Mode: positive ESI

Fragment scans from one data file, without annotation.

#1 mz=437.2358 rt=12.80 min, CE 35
m/z 261.074 | 12.05; 261.109 | 22.08; 317.150 | 6.60; 341.021 | 7.51; 356.799 | 15.73; 358.096 | 26.46; 392.164 | 6.42; 394.245 | 25.44; 419.141 | 5.14; 437.236 | 100.00.

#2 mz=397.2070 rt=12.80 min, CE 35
m/z 147.065 | 17.37; 147.102 | 18.26; 191.091 | 19.78; 207.123 | 16.59; 221.079 | 22.97; 235.118 | 53.37; 279.144 | 32.47; 323.170 | 39.06; 339.201 | 34.01; 367.196 | 100.00.

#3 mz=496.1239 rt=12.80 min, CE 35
m/z 262.013 | 5.35; 306.039 | 4.45; 350.066 | 42.24; 351.070 | 5.51; 394.092 | 53.81; 395.097 | 11.01; 437.236 | 4.63; 439.126 | 12.23; 452.134 | 100.00; 453.137 | 14.69.

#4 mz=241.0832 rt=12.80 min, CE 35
m/z 168.054 | 8.42; 181.062 | 15.67; 190.067 | 45.78; 203.075 | 50.54; 212.081 | 100.00; 213.083 | 2.21; 218.081 | 38.16.

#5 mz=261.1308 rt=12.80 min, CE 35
m/z 182.081 | 5.41; 216.113 | 14.81; 219.898 | 17.93; 233.165 | 100.00; 234.169 | 9.70; 237.908 | 22.78; 243.101 | 15.73; 243.123 | 10.94; 243.137 | 4.55; 244.096 | 7.49.

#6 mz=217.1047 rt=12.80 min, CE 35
m/z 171.117 | 31.76; 176.972 | 83.54; 180.138 | 53.22; 193.990 | 100.00; 194.011 | 85.55; 194.982 | 89.60; 199.112 | 49.61; 208.014 | 48.46; 212.000 | 41.31; 212.985 | 62.60.

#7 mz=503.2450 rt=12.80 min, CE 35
m/z 243.015 | 11.59; 257.136 | 20.29; 269.031 | 36.87; 401.110 | 24.24; 415.125 | 14.84; 443.212 | 100.00; 444.215 | 11.51; 445.141 | 80.32; 446.145 | 12.29; 459.152 | 16.76.

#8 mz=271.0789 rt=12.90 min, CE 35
m/z 85.030 | 49.12; 197.048 | 39.84; 213.106 | 96.00; 213.119 | 100.00; 225.030 | 41.70; 225.044 | 42.68; 225.066 | 45.65; 225.081 | 51.90; 243.040 | 39.53; 243.056 | 41.72.

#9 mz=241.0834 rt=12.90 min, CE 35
m/z 103.041 | 2.69; 159.053 | 2.60; 168.059 | 8.38; 203.081 | 54.79; 212.087 | 100.00; 218.087 | 35.82.

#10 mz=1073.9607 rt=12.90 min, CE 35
m/z 701.795 | 68.90; 701.873 | 100.00; 702.295 | 39.31; 702.375 | 56.01; 782.814 | 26.20; 782.907 | 35.99; 928.347 | 25.85; 928.466 | 35.16; 928.848 | 27.56; 928.968 | 35.72.

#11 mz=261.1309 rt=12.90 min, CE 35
m/z 201.102 | 28.91; 216.113 | 29.71; 219.898 | 64.94; 220.977 | 100.00; 221.012 | 31.32; 237.908 | 86.28; 238.987 | 41.33; 239.023 | 69.68; 243.101 | 45.39; 243.137 | 18.08.

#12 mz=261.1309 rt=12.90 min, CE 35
m/z 201.102 | 45.85; 216.113 | 23.61; 220.977 | 25.83; 237.908 | 100.00; 238.039 | 18.64; 238.988 | 64.11; 243.101 | 39.84; 244.118 | 13.22; 255.919 | 59.23; 257.033 | 19.79.
